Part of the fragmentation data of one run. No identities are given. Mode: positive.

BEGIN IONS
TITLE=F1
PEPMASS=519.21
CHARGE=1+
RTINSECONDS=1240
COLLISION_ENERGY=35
163.23 3
169.24 5
185.22 2
191.14 3
205.14 2
215.19 4
233.19 7
251.26 29
269.12 10
270.88 5
275.17 4
289.11 5
301.29 2
307.21 21
325.14 65
341.90 2
343.20 100
344.25 7
347.01 3
353.26 2
363.28 2
367.14 14
411.05 3
421.21 4
429.29 5
432.33 3
441.12 3
453.27 19
459.26 3
465.12 5
472.15 6
481.27 2
483.06 24
487.26 3
501.13 51
509.76 4
END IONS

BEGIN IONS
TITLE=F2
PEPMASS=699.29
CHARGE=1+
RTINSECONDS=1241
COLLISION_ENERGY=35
206.38 13
216.17 36
234.08 23
251.30 7
252.40 12
281.53 7
289.32 8
325.21 24
338.95 10
343.06 60
357.18 11
382.31 10
396.15 28
428.49 10
466.69 19
483.81 45
501.84 19
513.57 11
518.91 51
519.90 77
523.08 21
532.37 12
535.94 9
537.21 12
558.43 20
563.19 8
567.40 12
594.27 7
601.61 24
624.29 9
632.75 19
637.03 11
637.85 39
647.42 45
663.32 7
668.30 100
END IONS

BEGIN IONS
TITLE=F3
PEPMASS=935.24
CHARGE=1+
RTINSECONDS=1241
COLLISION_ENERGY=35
329.24 24
374.95 36
429.17 11
465.15 14
470.19 11
555.17 59
611.07 34
869.22 30
874.57 59
882.58 88
897.74 100
END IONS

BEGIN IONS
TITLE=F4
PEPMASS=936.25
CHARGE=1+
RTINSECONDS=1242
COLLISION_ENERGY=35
308.69 28
310.29 25
334.46 25
375.24 79
376.11 56
385.04 35
465.33 100
466.23 15
787.59 45
804.36 89
822.49 21
846.11 8
904.32 13
908.17 53
918.23 57
END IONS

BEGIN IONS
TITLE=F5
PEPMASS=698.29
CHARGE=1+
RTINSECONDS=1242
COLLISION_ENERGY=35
215.00 9
228.98 7
233.20 10
240.11 8
251.18 10
295.06 9
309.48 7
325.15 30
327.19 10
342.43 3
343.09 23
359.96 3
396.29 3
397.35 5
403.58 2
415.23 9
427.12 4
475.12 3
482.89 13
501.08 47
517.56 30
518.73 100
522.45 12
535.99 21
542.24 7
555.44 2
613.48 7
641.09 15
644.94 3
662.30 6
663.18 3
664.40 7
674.31 16
679.99 49
680.97 2
END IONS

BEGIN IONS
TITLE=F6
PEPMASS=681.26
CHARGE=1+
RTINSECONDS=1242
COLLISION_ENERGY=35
244.25 23
245.14 13
271.08 23
288.17 7
297.16 13
326.37 23
333.30 21
342.59 29
371.09 24
372.39 16
385.16 21
397.45 22
400.97 23
422.70 18
426.94 31
433.23 24
449.18 100
456.44 38
465.07 42
487.18 45
488.11 53
490.79 40
501.48 17
515.38 28
519.12 12
521.16 28
521.77 20
525.25 6
530.22 16
548.12 13
583.28 21
591.37 66
637.33 30
641.09 18
663.01 96
667.40 36
END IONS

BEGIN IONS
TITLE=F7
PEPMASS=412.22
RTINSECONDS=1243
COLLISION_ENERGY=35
115.10 3
127.24 5
133.06 7
149.39 3
150.11 4
162.98 3
167.27 13
197.03 16
215.18 18
217.22 3
222.98 5
227.21 5
233.15 35
241.03 6
245.38 4
256.43 3
258.01 11
258.86 44
263.08 37
277.11 6
279.60 5
291.40 2
294.20 13
294.95 100
300.13 3
337.43 3
343.92 19
350.31 5
354.25 3
362.47 2
375.47 4
381.13 5
393.92 14
394.79 29
396.58 5
403.05 6
END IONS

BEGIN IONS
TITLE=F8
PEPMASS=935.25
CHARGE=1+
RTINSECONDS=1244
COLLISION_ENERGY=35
291.09 4
417.18 23
432.99 20
459.46 9
465.24 10
542.17 20
654.28 15
674.16 11
708.56 12
723.81 100
738.37 39
803.61 63
845.08 15
857.21 16
865.12 9
886.89 11
919.27 6
END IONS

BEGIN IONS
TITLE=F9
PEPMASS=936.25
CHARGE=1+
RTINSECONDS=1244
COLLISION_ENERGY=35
310.23 28
317.86 16
332.15 22
333.14 100
334.29 43
345.22 21
358.17 49
375.06 23
376.49 23
412.19 32
465.28 42
466.20 52
598.32 16
610.32 9
627.97 64
649.29 43
761.31 28
807.36 53
825.47 17
END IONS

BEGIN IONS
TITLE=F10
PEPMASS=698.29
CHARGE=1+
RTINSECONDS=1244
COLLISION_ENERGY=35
230.06 4
233.22 10
251.01 3
252.13 4
252.97 3
271.03 4
325.26 17
342.70 24
364.99 2
366.97 2
372.83 4
375.23 2
381.12 5
404.55 2
427.10 11
457.02 4
483.12 25
486.23 4
489.10 3
492.43 6
501.11 72
503.25 7
518.20 46
518.87 100
541.37 4
547.77 4
565.84 3
588.19 5
624.37 9
637.12 8
654.25 3
666.39 6
679.98 13
END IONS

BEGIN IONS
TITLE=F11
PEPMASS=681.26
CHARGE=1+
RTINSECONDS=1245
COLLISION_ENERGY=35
240.15 7
308.30 8
321.15 15
333.18 7
334.15 8
334.94 11
374.03 7
379.19 8
396.02 11
397.18 5
409.23 12
421.04 19
423.87 16
426.87 5
433.20 20
449.37 26
478.92 11
487.01 18
505.04 10
506.19 49
509.18 49
515.11 57
519.46 13
523.52 6
548.96 15
579.76 10
582.94 5
606.29 6
614.65 7
635.30 11
637.00 7
649.58 10
659.38 10
663.16 100
664.05 12
666.88 37
END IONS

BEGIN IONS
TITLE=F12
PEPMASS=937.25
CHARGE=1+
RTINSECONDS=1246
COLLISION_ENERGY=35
309.09 53
376.06 26
469.18 82
609.29 29
629.16 22
689.36 81
743.98 21
764.83 30
775.55 16
805.42 46
816.21 15
849.14 100
END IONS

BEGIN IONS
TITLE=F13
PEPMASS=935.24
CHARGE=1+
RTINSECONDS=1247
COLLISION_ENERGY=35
333.24 13
354.04 14
375.07 17
384.58 12
417.37 9
491.15 22
493.38 10
604.63 13
653.15 17
662.37 17
697.52 100
756.91 34
808.67 10
845.14 45
903.44 10
909.06 61
915.47 32
END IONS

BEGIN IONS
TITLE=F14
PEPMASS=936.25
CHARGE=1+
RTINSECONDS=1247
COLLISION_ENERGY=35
333.14 47
347.36 10
375.16 20
375.94 8
471.22 24
499.79 43
550.32 9
574.39 4
732.87 12
757.38 24
758.16 13
774.25 7
779.04 7
798.02 24
808.40 31
820.55 40
842.81 14
883.21 22
898.78 100
904.70 11
918.45 27
END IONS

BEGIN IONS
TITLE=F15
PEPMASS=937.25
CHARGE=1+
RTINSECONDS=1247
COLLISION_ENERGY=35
335.01 35
375.98 30
465.17 28
466.13 31
609.15 9
620.99 12
658.84 19
725.65 50
755.63 30
761.16 19
766.72 20
849.43 10
865.30 34
893.49 21
901.10 61
919.68 100
END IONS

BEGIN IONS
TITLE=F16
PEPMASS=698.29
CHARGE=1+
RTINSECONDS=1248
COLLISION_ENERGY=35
251.12 4
281.21 3
282.19 5
285.21 3
289.21 3
293.14 4
298.66 6
307.07 10
325.25 11
340.31 4
343.43 6
378.95 12
399.63 12
422.08 6
426.50 14
433.18 10
436.68 15
455.35 3
483.39 8
500.04 4
501.25 29
518.65 100
519.37 4
532.36 3
554.20 5
559.16 21
566.19 4
599.41 7
610.23 7
644.63 4
648.29 6
663.11 25
668.30 6
680.09 23
681.22 4
682.42 31
END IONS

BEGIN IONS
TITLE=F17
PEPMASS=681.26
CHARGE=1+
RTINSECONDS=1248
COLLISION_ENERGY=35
290.83 18
296.26 25
385.18 19
432.65 19
433.43 58
434.36 24
438.36 31
441.22 47
443.21 25
449.14 28
450.78 40
486.97 100
487.66 79
491.27 20
492.32 33
493.95 26
506.27 79
515.21 63
519.04 36
528.79 44
544.20 64
557.51 28
560.72 21
567.10 23
576.56 96
592.91 32
610.65 34
619.53 66
622.45 18
627.25 26
645.28 25
648.89 27
657.63 37
662.64 54
663.45 42
664.24 19
END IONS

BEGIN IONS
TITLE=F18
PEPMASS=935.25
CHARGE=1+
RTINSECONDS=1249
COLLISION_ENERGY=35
619.35 8
748.21 9
883.75 9
884.62 53
895.56 100
END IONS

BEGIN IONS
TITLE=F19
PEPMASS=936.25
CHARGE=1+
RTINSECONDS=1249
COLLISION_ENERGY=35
377.22 16
439.20 5
536.84 15
634.14 8
717.15 7
755.97 23
814.96 14
858.40 18
903.88 100
918.20 37
919.62 5
END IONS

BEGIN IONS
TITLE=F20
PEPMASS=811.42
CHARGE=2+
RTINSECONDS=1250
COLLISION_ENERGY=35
438.94 3
665.88 3
666.51 10
671.57 3
680.20 32
681.01 17
722.99 18
728.41 2
736.91 100
737.93 4
788.27 13
788.95 5
793.47 6
794.38 3
802.17 2
995.42 2
1065.46 3
1066.36 5
1067.26 2
1164.45 7
1165.43 13
1166.47 4
1221.65 3
1222.50 4
END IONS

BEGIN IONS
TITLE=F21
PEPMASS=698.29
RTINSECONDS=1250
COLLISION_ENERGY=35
204.10 5
245.24 13
250.85 11
285.32 7
311.21 4
333.26 31
336.50 13
365.99 48
377.13 21
393.20 19
436.18 52
444.57 6
455.37 6
461.30 17
468.38 21
501.28 31
504.33 12
513.51 13
518.77 100
522.13 12
523.31 7
543.34 21
558.33 26
561.34 10
582.02 5
584.20 12
596.31 21
608.22 7
611.58 27
616.16 12
628.19 9
657.96 16
663.18 11
666.73 46
670.98 10
680.20 61
END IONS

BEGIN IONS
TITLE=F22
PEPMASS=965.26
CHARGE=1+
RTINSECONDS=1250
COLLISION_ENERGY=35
370.10 8
446.33 13
540.16 11
595.22 14
650.45 20
671.50 71
696.32 11
758.99 28
771.63 22
785.46 34
798.75 48
821.09 100
843.45 51
888.08 62
896.75 51
930.37 22
939.70 36
948.06 77
END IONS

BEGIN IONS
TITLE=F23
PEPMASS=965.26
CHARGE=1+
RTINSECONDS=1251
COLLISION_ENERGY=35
334.41 27
375.52 21
532.47 73
609.55 23
643.00 62
728.84 100
731.47 39
772.39 76
819.30 70
877.20 84
896.32 72
897.12 52
946.82 56
END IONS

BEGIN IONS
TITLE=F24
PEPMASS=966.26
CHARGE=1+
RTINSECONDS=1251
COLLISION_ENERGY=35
339.28 10
375.95 15
465.01 11
635.21 25
648.87 9
728.59 32
739.30 15
740.52 18
839.99 57
852.71 29
897.68 100
922.39 18
933.29 16
934.34 9
END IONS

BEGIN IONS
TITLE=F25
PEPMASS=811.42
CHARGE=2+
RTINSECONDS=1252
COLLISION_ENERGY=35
308.23 2
456.20 2
665.98 5
666.61 11
680.20 55
680.84 16
681.62 3
722.77 16
723.56 5
728.06 8
736.75 100
737.39 25
738.04 4
788.25 17
788.89 8
793.55 11
794.43 4
801.98 2
994.46 3
995.43 4
1065.48 5
1066.45 8
1164.64 10
1165.58 20
1166.61 6
1221.47 4
1222.54 8
1223.63 2
END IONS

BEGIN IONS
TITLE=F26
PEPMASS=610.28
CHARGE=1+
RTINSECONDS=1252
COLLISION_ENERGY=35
174.19 3
195.14 20
196.21 4
224.29 3
236.16 9
237.30 4
336.13 2
337.13 2
365.16 12
366.20 11
368.09 11
369.26 8
397.22 92
398.22 73
434.20 3
435.31 3
436.18 14
437.15 9
448.22 100
449.23 82
577.28 15
578.26 29
591.29 2
592.26 5
593.30 3
END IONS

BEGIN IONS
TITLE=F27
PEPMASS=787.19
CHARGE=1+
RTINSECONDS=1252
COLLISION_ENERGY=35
331.03 100
492.72 4
602.43 5
624.00 3
655.04 12
671.26 5
672.46 4
729.49 7
738.25 14
741.01 5
752.08 5
755.70 8
770.74 2
END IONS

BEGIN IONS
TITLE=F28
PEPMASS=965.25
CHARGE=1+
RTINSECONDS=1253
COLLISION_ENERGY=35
317.21 28
333.08 10
397.24 7
402.30 7
464.73 30
477.44 11
598.65 11
667.12 12
749.62 15
771.99 8
785.22 13
789.12 12
803.54 28
806.79 16
832.05 23
869.90 100
892.47 20
END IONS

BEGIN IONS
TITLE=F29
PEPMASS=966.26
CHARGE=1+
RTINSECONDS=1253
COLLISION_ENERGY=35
318.11 10
340.21 21
345.29 21
375.01 33
376.26 24
379.88 26
465.07 49
466.12 23
641.93 12
642.63 31
670.87 10
697.41 100
746.64 21
754.76 80
875.38 40
934.30 71
948.12 39
END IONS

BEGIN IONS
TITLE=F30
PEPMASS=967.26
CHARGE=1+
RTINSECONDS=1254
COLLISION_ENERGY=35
332.85 24
367.32 11
383.79 11
401.96 37
442.43 20
467.32 39
500.47 78
554.12 100
603.42 46
629.69 27
750.60 17
769.56 48
775.34 26
786.66 70
798.29 22
805.38 93
877.70 77
880.53 61
897.97 21
900.79 16
922.59 41
931.04 12
935.63 26
944.58 49
949.38 93
954.56 50
END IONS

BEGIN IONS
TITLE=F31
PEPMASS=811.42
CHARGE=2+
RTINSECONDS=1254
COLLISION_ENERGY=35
308.17 5
456.25 2
666.27 15
666.95 3
680.14 53
680.98 12
722.77 17
723.53 7
727.74 3
728.43 5
736.80 100
737.44 32
780.37 2
788.49 25
789.52 2
793.07 2
793.70 5
794.55 5
994.52 2
995.51 3
1065.44 4
1066.47 8
1137.68 2
1164.68 11
1165.55 21
1166.61 6
1221.50 2
1222.51 13
1223.62 3
END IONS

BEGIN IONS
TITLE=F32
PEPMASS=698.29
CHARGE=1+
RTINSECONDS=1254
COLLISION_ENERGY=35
201.06 13
265.26 9
291.27 7
333.21 27
360.06 7
362.11 8
388.85 15
437.17 12
450.30 13
483.39 8
493.07 40
500.76 27
501.83 63
502.76 100
503.89 14
517.29 14
518.63 12
519.33 15
521.11 12
522.31 41
530.29 22
536.35 19
539.23 9
577.01 13
609.25 13
622.58 18
632.08 33
634.19 11
638.08 30
653.93 14
658.67 51
660.02 8
666.16 22
672.49 19
674.30 34
680.31 39
END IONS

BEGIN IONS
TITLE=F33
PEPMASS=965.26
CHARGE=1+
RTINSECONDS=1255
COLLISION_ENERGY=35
333.42 23
465.08 66
619.20 28
623.43 100
710.24 84
837.15 52
865.15 41
933.34 22
947.18 37
END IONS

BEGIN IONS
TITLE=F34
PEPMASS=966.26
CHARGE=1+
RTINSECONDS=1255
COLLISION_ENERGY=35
333.09 34
342.07 11
346.08 24
347.51 30
465.21 16
482.30 33
496.34 36
628.17 26
803.81 25
832.84 71
837.32 33
870.42 100
933.52 19
END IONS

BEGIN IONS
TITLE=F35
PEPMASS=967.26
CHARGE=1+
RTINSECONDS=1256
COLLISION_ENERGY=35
333.70 60
334.95 24
374.16 100
376.32 23
382.26 42
419.42 9
447.70 22
467.15 21
491.45 90
751.33 43
779.47 67
805.36 66
854.37 18
910.59 35
931.74 79
939.69 65
949.18 18
END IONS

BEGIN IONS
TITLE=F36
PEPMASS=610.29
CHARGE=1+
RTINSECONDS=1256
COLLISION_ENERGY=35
174.27 3
192.17 4
195.14 18
196.23 8
224.15 2
225.31 3
236.23 9
237.32 5
338.26 3
365.14 11
366.30 13
368.17 8
369.18 10
397.21 69
398.21 100
404.43 3
434.32 3
435.42 2
436.18 13
437.22 13
448.24 83
449.19 97
502.18 4
544.56 3
577.43 11
578.21 39
581.09 3
592.26 6
593.23 3
END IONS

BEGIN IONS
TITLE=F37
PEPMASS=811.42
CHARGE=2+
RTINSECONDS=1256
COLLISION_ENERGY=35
308.20 2
439.15 2
456.08 2
665.72 3
666.44 14
680.21 56
680.96 15
722.36 2
722.97 15
727.90 6
736.74 100
737.46 28
780.40 2
788.47 23
793.26 4
794.05 8
994.31 3
995.45 5
1065.50 5
1066.48 8
1164.53 11
1165.55 17
1166.62 6
1221.59 3
1222.53 8
1223.49 3
END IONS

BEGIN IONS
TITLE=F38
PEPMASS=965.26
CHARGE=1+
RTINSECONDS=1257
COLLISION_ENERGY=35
339.14 12
375.22 33
377.25 10
417.26 9
435.28 13
447.11 11
465.04 10
626.91 4
674.18 11
682.50 29
815.05 7
859.96 8
928.61 26
935.08 8
936.77 100
END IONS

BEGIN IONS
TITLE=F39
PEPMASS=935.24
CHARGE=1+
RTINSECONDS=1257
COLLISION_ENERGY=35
332.13 8
332.89 22
465.17 29
607.13 16
739.38 24
761.50 13
765.87 11
895.44 100
897.00 59
917.33 26
END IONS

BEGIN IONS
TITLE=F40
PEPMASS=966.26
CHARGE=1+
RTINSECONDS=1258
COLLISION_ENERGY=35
333.03 100
456.42 25
464.95 14
466.31 34
469.51 43
499.00 47
519.70 50
573.66 38
799.75 43
804.30 76
849.04 27
922.26 22
948.41 44
END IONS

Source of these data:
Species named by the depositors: Spinacia oleracea
Acquired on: LTQ-FT (Thermo Fisher Scientific)
Run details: cultivar: Nihon; tissue: leaf; organism: Spinacia oleracea
Title: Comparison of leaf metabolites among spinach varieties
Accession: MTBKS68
